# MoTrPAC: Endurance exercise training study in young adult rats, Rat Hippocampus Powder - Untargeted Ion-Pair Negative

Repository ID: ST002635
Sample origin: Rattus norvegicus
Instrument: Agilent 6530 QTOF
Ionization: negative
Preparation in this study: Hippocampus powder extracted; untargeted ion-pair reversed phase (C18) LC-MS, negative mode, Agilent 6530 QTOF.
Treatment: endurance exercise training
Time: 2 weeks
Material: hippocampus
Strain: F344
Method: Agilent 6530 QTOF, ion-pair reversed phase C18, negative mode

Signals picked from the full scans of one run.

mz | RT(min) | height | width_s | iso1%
727.133 | 10.42 | 1.8e3 | 6 | 54
1188.441 | 10.42 | 1.5e3 | 6 | -
401.057 | 10.42 | 1.4e3 | 9 | -
1174.129 | 10.42 | 1.4e3 | 7 | -
1180.113 | 10.42 | 1.3e3 | 5 | 58
407.069 | 10.42 | 1.2e3 | 7 | -
69.995 | 10.42 | 1.2e3 | 7 | -
1100.151 | 10.42 | 1.2e3 | 5 | 53
997.184 | 10.42 | 1.2e3 | 9 | -
1094.157 | 10.42 | 1.1e3 | 6 | -
95.254 | 10.42 | 1.0e3 | 5 | -
916.497 | 10.44 | 2.4e3 | 7 | -
68.327 | 10.44 | 1.9e3 | 6 | -
798.344 | 10.44 | 1.0e3 | 7 | -
1114.211 | 10.47 | 3.1e3 | 4 | -
913.522 | 10.47 | 2.7e3 | 8 | 43
1136.193 | 10.47 | 2.6e3 | 4 | 53
1013.176 | 10.47 | 2.2e3 | 7 | 38
1000.520 | 10.49 | 2.1e3 | 8 | 67
917.500 | 10.49 | 1.2e3 | 8 | -
810.122 | 10.50 | 4.5e3 | 6 | 39
997.543 | 10.50 | 4.0e3 | 6 | 59
832.100 | 10.50 | 2.4e3 | 3 | -
1131.636 | 10.50 | 1.7e3 | 20 | 69
743.026 | 10.50 | 1.1e3 | 13 | -
709.088 | 10.52 | 2.7e3 | 6 | 27
587.096 | 10.52 | 2.3e3 | 7 | 34
693.190 | 10.52 | 1.9e3 | 5 | -
1194.147 | 10.52 | 1.3e3 | 4 | -
1176.665 | 10.52 | 1.2e3 | 13 | -
969.103 | 10.54 | 5.1e3 | 5 | 31
445.060 | 10.54 | 4.2e3 | 8 | -
818.867 | 10.54 | 2.9e3 | 5 | 74
991.084 | 10.54 | 2.8e3 | 4 | 43
830.190 | 10.54 | 2.3e3 | 5 | -
569.027 | 10.54 | 2.2e3 | 7 | 28
854.120 | 10.54 | 1.5e3 | 10 | -
874.151 | 10.54 | 1.5e3 | 5 | 37
796.851 | 10.54 | 1.5e3 | 6 | 113
863.394 | 10.54 | 1.1e3 | 6 | -
852.173 | 10.55 | 4.4e3 | 6 | 42
695.284 | 10.55 | 2.5e3 | 7 | 32
1081.380 | 10.55 | 1.7e3 | 4 | 60
937.152 | 10.55 | 1.5e3 | 4 | -
877.263 | 10.55 | 1.0e3 | 5 | -
430.112 | 10.57 | 5.2e3 | 7 | 19
427.138 | 10.57 | 5.1e3 | 8 | 24
509.140 | 10.57 | 3.5e3 | 7 | 32
795.262 | 10.57 | 3.0e3 | 5 | 70
957.549 | 10.57 | 2.8e3 | 6 | 26
960.522 | 10.57 | 2.2e3 | 6 | 34
840.877 | 10.57 | 2.1e3 | 7 | 84
1175.664 | 10.57 | 2.0e3 | 14 | -
512.115 | 10.57 | 1.7e3 | 7 | -
654.003 | 10.57 | 1.5e3 | 6 | -
506.027 | 10.57 | 1.4e3 | 4 | -
515.089 | 10.57 | 1.3e3 | 7 | -
61.989 | 10.59 | 5.5e3 | 10 | -
591.143 | 10.59 | 1.7e3 | 7 | 45
446.063 | 10.59 | 1.2e3 | 8 | -
610.112 | 10.59 | 1.0e3 | 6 | -
1041.569 | 10.60 | 2.5e3 | 7 | 48
1044.543 | 10.60 | 2.2e3 | 6 | 65
130.945 | 10.62 | 1.6e3 | 11 | -
622.990 | 10.64 | 3.6e3 | 5 | 26
707.970 | 10.64 | 1.6e3 | 6 | -
521.984 | 10.65 | 4.4e3 | 10 | 14
1001.573 | 10.65 | 1.3e3 | 8 | 70
141.017 | 10.65 | 1.1e3 | 11 | -
708.122 | 10.67 | 3.0e3 | 7 | 32
665.155 | 10.67 | 2.5e3 | 7 | -
793.098 | 10.67 | 1.6e3 | 7 | 37
847.138 | 10.67 | 1.4e3 | 6 | 34
1004.547 | 10.67 | 1.2e3 | 7 | 48
645.009 | 10.67 | 1.1e3 | 8 | -
533.173 | 10.70 | 1.6e3 | 7 | 56
1085.597 | 10.70 | 1.2e3 | 5 | 52
1088.569 | 10.70 | 1.2e3 | 7 | 56
463.114 | 10.70 | 1.2e3 | 7 | -
1035.173 | 10.72 | 2.0e3 | 6 | 37
771.072 | 10.72 | 1.5e3 | 6 | 36
891.110 | 10.72 | 1.4e3 | 7 | 44
1013.191 | 10.74 | 3.7e3 | 7 | 38
828.114 | 10.74 | 1.7e3 | 7 | -
482.961 | 10.75 | 1.8e3 | 7 | -
621.038 | 10.79 | 2.3e3 | 9 | 34
729.062 | 10.79 | 1.2e3 | 5 | -
1096.580 | 10.79 | 1.1e3 | 7 | 81
638.031 | 10.80 | 2.6e3 | 7 | 35
342.044 | 10.80 | 2.3e3 | 7 | -
1006.164 | 10.82 | 3.1e3 | 4 | -
707.077 | 10.82 | 2.9e3 | 5 | 32
1028.148 | 10.82 | 2.0e3 | 4 | -
432.126 | 10.82 | 1.6e3 | 6 | -
835.917 | 10.82 | 1.3e3 | 5 | 65
879.965 | 10.82 | 1.1e3 | 7 | -
1050.129 | 10.82 | 1.0e3 | 4 | 64
1192.091 | 10.84 | 3.4e3 | 5 | -
893.002 | 10.84 | 2.6e3 | 7 | 32
755.075 | 10.84 | 2.5e3 | 7 | 29
701.062 | 10.84 | 1.4e3 | 5 | -
871.021 | 10.85 | 5.2e3 | 7 | 25
302.052 | 10.85 | 2.4e3 | 8 | -
827.058 | 10.85 | 1.6e3 | 7 | -
1087.132 | 10.85 | 1.4e3 | 5 | 56
914.983 | 10.85 | 1.2e3 | 5 | 47
419.988 | 10.85 | 1.1e3 | 6 | -
766.067 | 10.89 | 4.1e3 | 7 | 28
549.952 | 10.89 | 1.9e3 | 9 | -
621.927 | 10.89 | 1.9e3 | 9 | -
603.957 | 10.89 | 1.8e3 | 7 | -
1050.940 | 10.89 | 1.5e3 | 4 | 44
776.110 | 10.89 | 1.3e3 | 10 | 56
1072.920 | 10.89 | 1.1e3 | 5 | -
1056.947 | 10.90 | 4.5e3 | 7 | 31
728.152 | 10.90 | 3.4e3 | 7 | 51
1078.929 | 10.90 | 1.9e3 | 8 | 36
558.900 | 10.90 | 1.6e3 | 8 | -
739.202 | 10.90 | 1.5e3 | 10 | -
1065.895 | 10.90 | 1.3e3 | 9 | 45
587.977 | 10.90 | 1.2e3 | 11 | -
561.908 | 10.90 | 1.1e3 | 11 | -
1100.912 | 10.90 | 1.1e3 | 8 | -
612.948 | 10.92 | 3.5e3 | 8 | 21
634.929 | 10.92 | 1.6e3 | 11 | -
771.947 | 10.92 | 1.3e3 | 6 | -
625.941 | 10.92 | 1.0e3 | 15 | -
631.957 | 10.92 | 1.0e3 | 10 | -
768.182 | 10.94 | 1.3e3 | 8 | -
719.907 | 10.95 | 1.0e3 | 12 | -
652.047 | 10.97 | 5.3e3 | 8 | 23
674.028 | 11.00 | 1.4e3 | 7 | 40
663.047 | 11.05 | 1.1e3 | 7 | -
187.007 | 11.19 | 1.1e3 | 5 | -
132.924 | 11.20 | 3.4e3 | 40 | -
194.989 | 11.20 | 2.9e3 | 8 | -
100.934 | 11.20 | 2.2e3 | 6 | -
84.991 | 11.20 | 2.2e3 | 9 | -
459.194 | 11.20 | 1.3e3 | 10 | -
178.978 | 11.22 | 3.1e3 | 6 | -
115.921 | 11.22 | 2.1e3 | 12 | -
443.182 | 11.22 | 1.7e3 | 10 | -
241.011 | 11.22 | 1.6e3 | 9 | -
130.993 | 11.22 | 1.2e3 | 10 | -
328.198 | 11.22 | 1.0e3 | 9 | -
226.995 | 11.27 | 2.2e3 | 14 | -
1082.168 | 11.27 | 1.9e3 | 5 | 47
395.149 | 11.27 | 1.4e3 | 10 | -
1168.049 | 11.27 | 1.4e3 | 8 | 44
1149.076 | 11.27 | 1.1e3 | 5 | -
1159.102 | 11.29 | 5.3e3 | 8 | 51
1146.070 | 11.29 | 3.3e3 | 9 | 48
377.190 | 11.29 | 2.3e3 | 8 | 19
1082.663 | 11.29 | 1.1e3 | 8 | 78
1093.659 | 11.29 | 1.1e3 | 7 | -
1131.102 | 11.30 | 1.4e3 | 6 | 57
112.986 | 11.32 | 2.4e3 | 11 | -
535.085 | 11.32 | 1.7e3 | 6 | 71
838.128 | 11.32 | 1.1e3 | 8 | -
999.319 | 11.35 | 1.5e3 | 8 | 60
892.073 | 11.35 | 1.3e3 | 6 | -
886.060 | 11.37 | 1.2e3 | 5 | -
1084.297 | 11.38 | 1.3e3 | 7 | -
908.044 | 11.38 | 1.1e3 | 7 | -
131.945 | 11.43 | 1.3e3 | 23 | -
852.088 | 11.48 | 2.6e3 | 6 | 40
937.060 | 11.48 | 2.1e3 | 6 | 51
915.076 | 11.48 | 1.7e3 | 5 | 31
1022.037 | 11.48 | 1.6e3 | 6 | 40
1107.012 | 11.48 | 1.0e3 | 8 | -
339.302 | 11.52 | 1.9e3 | 7 | -
366.265 | 11.53 | 3.7e3 | 8 | 29
59.014 | 11.53 | 3.0e3 | 20 | -
399.323 | 11.53 | 2.9e3 | 8 | -
469.028 | 11.53 | 1.2e3 | 3 | -
369.240 | 11.53 | 1.1e3 | 7 | -
910.150 | 11.55 | 1.6e3 | 7 | 51
402.297 | 11.57 | 2.8e3 | 8 | -
372.214 | 11.58 | 3.4e3 | 10 | 19
612.251 | 11.58 | 2.6e3 | 6 | 32
401.898 | 11.62 | 1.5e3 | 8 | -
1062.020 | 11.65 | 1.5e3 | 4 | 33
477.184 | 11.67 | 3.2e3 | 7 | 23
168.990 | 11.68 | 2.4e3 | 8 | -
259.001 | 11.68 | 1.7e3 | 18 | -
161.914 | 11.68 | 1.6e3 | 12 | -
826.786 | 11.77 | 1.9e3 | 38 | -
357.312 | 11.80 | 2.0e3 | 6 | 33
808.598 | 11.82 | 1.1e3 | 30 | 45
485.333 | 11.87 | 2.0e3 | 5 | -
180.989 | 11.88 | 1.4e3 | 11 | -
339.302 | 11.90 | 4.3e3 | 9 | 30
99.926 | 11.90 | 1.2e3 | 13 | -
244.986 | 11.93 | 3.1e3 | 8 | -
116.928 | 11.93 | 1.2e3 | 18 | -
656.831 | 11.97 | 2.2e3 | 33 | -
509.191 | 11.97 | 1.3e3 | 12 | -
276.991 | 11.97 | 1.2e3 | 10 | -
486.876 | 11.98 | 1.5e3 | 42 | -
1166.698 | 11.98 | 1.3e3 | 35 | -
511.014 | 12.00 | 1.2e3 | 19 | -
741.809 | 12.03 | 2.4e3 | 34 | -
1081.719 | 12.03 | 2.0e3 | 29 | -
996.741 | 12.07 | 1.7e3 | 34 | -
868.062 | 12.08 | 1.0e3 | 29 | -
316.921 | 12.10 | 2.1e3 | 40 | -
571.854 | 12.10 | 1.6e3 | 28 | -
432.272 | 12.12 | 2.8e3 | 9 | 43
1141.343 | 12.13 | 2.8e3 | 7 | 89
1163.324 | 12.13 | 1.8e3 | 7 | 80
836.150 | 12.13 | 1.8e3 | 8 | -
911.764 | 12.15 | 2.0e3 | 34 | -
469.030 | 12.18 | 2.1e3 | 10 | -
554.006 | 12.18 | 1.7e3 | 15 | -
551.032 | 12.20 | 1.6e3 | 7 | -
474.976 | 12.20 | 1.2e3 | 18 | -
593.022 | 12.20 | 1.0e3 | 17 | -
389.242 | 12.22 | 1.3e3 | 8 | -
545.016 | 12.23 | 2.2e3 | 14 | -
119.036 | 12.25 | 1.7e3 | 5 | -
629.995 | 12.25 | 1.6e3 | 10 | 29
465.987 | 12.27 | 2.5e3 | 11 | -
430.329 | 12.27 | 2.0e3 | 12 | -
587.005 | 12.27 | 2.0e3 | 20 | -
383.983 | 12.27 | 1.7e3 | 8 | -
507.975 | 12.27 | 1.7e3 | 12 | -
390.000 | 12.27 | 1.2e3 | 25 | -
217.004 | 12.28 | 1.9e3 | 8 | -
662.991 | 12.28 | 1.9e3 | 7 | -
425.973 | 12.28 | 1.7e3 | 7 | -
547.990 | 12.28 | 1.5e3 | 12 | -
580.987 | 12.28 | 1.5e3 | 9 | -
621.002 | 12.28 | 1.5e3 | 10 | -
589.979 | 12.28 | 1.4e3 | 21 | -
623.979 | 12.28 | 1.3e3 | 6 | -
665.965 | 12.28 | 1.3e3 | 7 | -
299.006 | 12.28 | 1.1e3 | 18 | -
456.997 | 12.28 | 1.0e3 | 9 | -
463.013 | 12.30 | 3.3e3 | 16 | 24
374.993 | 12.30 | 1.7e3 | 5 | -
538.999 | 12.30 | 1.6e3 | 8 | -
592.953 | 12.30 | 1.2e3 | 14 | -
583.963 | 12.30 | 1.1e3 | 7 | -
541.973 | 12.30 | 1.0e3 | 10 | -
381.009 | 12.32 | 2.4e3 | 10 | -
505.001 | 12.32 | 2.0e3 | 23 | -
276.991 | 12.32 | 2.0e3 | 8 | -
422.999 | 12.32 | 1.7e3 | 14 | -
427.354 | 12.32 | 1.2e3 | 8 | 46
703.005 | 12.32 | 1.2e3 | 6 | -
262.975 | 12.32 | 1.2e3 | 7 | -
243.899 | 12.32 | 1.1e3 | 17 | -
225.927 | 12.35 | 3.1e3 | 22 | -
650.813 | 12.38 | 1.3e3 | 15 | -
474.977 | 12.40 | 1.4e3 | 5 | -
669.010 | 12.40 | 1.3e3 | 26 | -
1181.373 | 12.42 | 1.6e3 | 6 | -
414.261 | 12.47 | 3.2e3 | 7 | 24
924.124 | 12.47 | 1.1e3 | 6 | -
1009.098 | 12.47 | 1.0e3 | 10 | -
294.982 | 12.57 | 1.2e3 | 11 | -
879.389 | 12.58 | 1.2e3 | 4 | 91
905.747 | 12.58 | 1.0e3 | 22 | -
820.771 | 12.60 | 1.2e3 | 19 | -
514.284 | 12.62 | 1.5e3 | 9 | 44
484.376 | 12.67 | 1.4e3 | 6 | -
645.020 | 12.67 | 1.0e3 | 8 | -
673.034 | 12.73 | 1.0e3 | 11 | -
653.050 | 12.77 | 1.0e3 | 9 | -
691.043 | 12.80 | 1.0e3 | 13 | -
399.323 | 12.82 | 1.3e3 | 29 | -
689.029 | 12.82 | 1.2e3 | 11 | -
474.236 | 12.82 | 1.1e3 | 5 | -
687.027 | 12.83 | 1.2e3 | 8 | -
593.024 | 12.85 | 1.5e3 | 17 | -
305.023 | 12.85 | 1.4e3 | 14 | -
663.033 | 12.85 | 1.3e3 | 16 | -
633.045 | 12.85 | 1.2e3 | 9 | -
639.029 | 12.87 | 1.2e3 | 13 | -
425.337 | 12.87 | 1.1e3 | 7 | -
779.030 | 12.87 | 1.1e3 | 7 | -
741.043 | 12.88 | 1.4e3 | 11 | -
463.014 | 12.88 | 1.2e3 | 14 | -
591.039 | 12.88 | 1.2e3 | 7 | -
763.052 | 12.88 | 1.1e3 | 9 | -
669.032 | 12.90 | 1.4e3 | 7 | -
739.038 | 12.90 | 1.3e3 | 16 | -
679.044 | 12.90 | 1.1e3 | 12 | -
655.038 | 12.90 | 1.1e3 | 16 | -
719.044 | 12.91 | 1.4e3 | 10 | -
753.027 | 12.91 | 1.2e3 | 14 | -
683.024 | 12.93 | 1.3e3 | 10 | -
809.035 | 12.93 | 1.1e3 | 10 | -
777.050 | 12.95 | 1.2e3 | 7 | -
667.049 | 12.95 | 1.1e3 | 17 | -
573.033 | 12.95 | 1.0e3 | 18 | -
636.010 | 12.95 | 1.0e3 | 11 | -
603.031 | 12.95 | 1.0e3 | 5 | -
723.035 | 12.96 | 1.4e3 | 9 | -
577.040 | 12.96 | 1.3e3 | 9 | -
679.035 | 12.96 | 1.2e3 | 9 | -
659.037 | 12.98 | 1.5e3 | 24 | -
428.276 | 12.98 | 1.1e3 | 9 | -
711.033 | 13.00 | 1.3e3 | 17 | -
555.354 | 13.00 | 1.3e3 | 11 | -
511.025 | 13.00 | 1.2e3 | 12 | -
100.934 | 13.00 | 1.2e3 | 15 | -
563.038 | 13.00 | 1.1e3 | 9 | -
579.040 | 13.00 | 1.1e3 | 9 | -
561.031 | 13.00 | 1.0e3 | 9 | -
558.328 | 13.01 | 2.3e3 | 7 | 41
554.007 | 13.01 | 1.3e3 | 16 | -
781.054 | 13.01 | 1.1e3 | 7 | -
865.049 | 13.01 | 1.1e3 | 10 | -
783.086 | 13.01 | 1.0e3 | 18 | -
761.031 | 13.03 | 1.4e3 | 7 | 49
511.018 | 13.03 | 1.4e3 | 11 | -
769.035 | 13.03 | 1.3e3 | 14 | -
231.944 | 13.05 | 1.9e3 | 25 | -
665.049 | 13.05 | 1.8e3 | 14 | -
597.037 | 13.05 | 1.6e3 | 8 | -
555.027 | 13.05 | 1.4e3 | 8 | -
611.031 | 13.06 | 1.7e3 | 29 | -
875.036 | 13.06 | 1.5e3 | 18 | 37
639.026 | 13.06 | 1.5e3 | 6 | -
825.037 | 13.06 | 1.3e3 | 11 | -
517.025 | 13.06 | 1.2e3 | 6 | -
567.018 | 13.06 | 1.1e3 | 10 | -
513.997 | 13.06 | 1.0e3 | 11 | -
633.032 | 13.08 | 1.6e3 | 15 | -
595.037 | 13.08 | 1.4e3 | 20 | -
603.032 | 13.08 | 1.2e3 | 7 | -
743.053 | 13.08 | 1.2e3 | 13 | -
143.991 | 13.08 | 1.0e3 | 33 | -
401.338 | 13.10 | 1.5e3 | 17 | -
883.038 | 13.10 | 1.2e3 | 11 | -
597.032 | 13.11 | 1.7e3 | 18 | -
787.040 | 13.11 | 1.6e3 | 17 | -
801.049 | 13.11 | 1.3e3 | 4 | -
843.038 | 13.11 | 1.1e3 | 17 | -
531.023 | 13.11 | 1.1e3 | 12 | -
673.041 | 13.13 | 1.7e3 | 22 | -
879.042 | 13.13 | 1.6e3 | 12 | -
589.027 | 13.13 | 1.5e3 | 20 | -
569.029 | 13.13 | 1.5e3 | 10 | -
855.040 | 13.13 | 1.3e3 | 17 | -
385.271 | 13.13 | 1.3e3 | 5 | -
535.022 | 13.13 | 1.3e3 | 9 | -
881.042 | 13.13 | 1.1e3 | 14 | -
356.172 | 13.15 | 4.3e3 | 7 | 36
551.030 | 13.15 | 2.3e3 | 54 | -
675.027 | 13.15 | 2.1e3 | 9 | -
636.019 | 13.15 | 1.8e3 | 9 | -
637.034 | 13.15 | 1.7e3 | 18 | -
621.044 | 13.15 | 1.5e3 | 27 | -
745.044 | 13.15 | 1.5e3 | 21 | -
561.040 | 13.15 | 1.4e3 | 8 | -
883.054 | 13.15 | 1.4e3 | 11 | -
857.035 | 13.15 | 1.4e3 | 9 | -
547.023 | 13.15 | 1.2e3 | 21 | -
897.032 | 13.15 | 1.0e3 | 11 | -
293.176 | 13.16 | 4.7e3 | 6 | -
378.154 | 13.16 | 3.9e3 | 7 | -
735.038 | 13.16 | 2.0e3 | 20 | -
827.031 | 13.16 | 1.9e3 | 10 | -
645.037 | 13.16 | 1.9e3 | 9 | -
609.036 | 13.16 | 1.9e3 | 30 | -
755.037 | 13.16 | 1.8e3 | 19 | -
457.181 | 13.16 | 1.7e3 | 5 | -
472.004 | 13.16 | 1.7e3 | 34 | -
601.026 | 13.16 | 1.6e3 | 14 | -
779.047 | 13.16 | 1.5e3 | 4 | -
713.026 | 13.16 | 1.5e3 | 13 | -
589.037 | 13.16 | 1.4e3 | 18 | -
463.011 | 13.16 | 1.1e3 | 10 | -
642.039 | 13.16 | 1.1e3 | 12 | -
515.013 | 13.16 | 1.1e3 | 7 | -
505.015 | 13.16 | 1.1e3 | 11 | -
909.064 | 13.16 | 1.1e3 | 7 | -
614.034 | 13.16 | 1.0e3 | 7 | -
375.179 | 13.18 | 2.4e3 | 7 | -
689.042 | 13.18 | 1.6e3 | 24 | -
811.047 | 13.18 | 1.6e3 | 21 | -
887.038 | 13.18 | 1.5e3 | 7 | -
933.053 | 13.18 | 1.5e3 | 12 | -
460.156 | 13.18 | 1.5e3 | 6 | -
919.048 | 13.18 | 1.3e3 | 21 | -
505.010 | 13.18 | 1.2e3 | 26 | -
541.021 | 13.18 | 1.2e3 | 35 | -
973.047 | 13.18 | 1.1e3 | 13 | -
688.050 | 13.18 | 1.0e3 | 7 | -
463.133 | 13.18 | 1.0e3 | 6 | -
587.022 | 13.20 | 2.1e3 | 22 | 55
655.043 | 13.20 | 2.1e3 | 19 | -
671.039 | 13.20 | 1.8e3 | 17 | -
747.035 | 13.20 | 1.7e3 | 20 | -
649.035 | 13.20 | 1.7e3 | 9 | -
815.035 | 13.20 | 1.7e3 | 18 | -
623.041 | 13.20 | 1.6e3 | 37 | -
699.037 | 13.20 | 1.6e3 | 8 | -
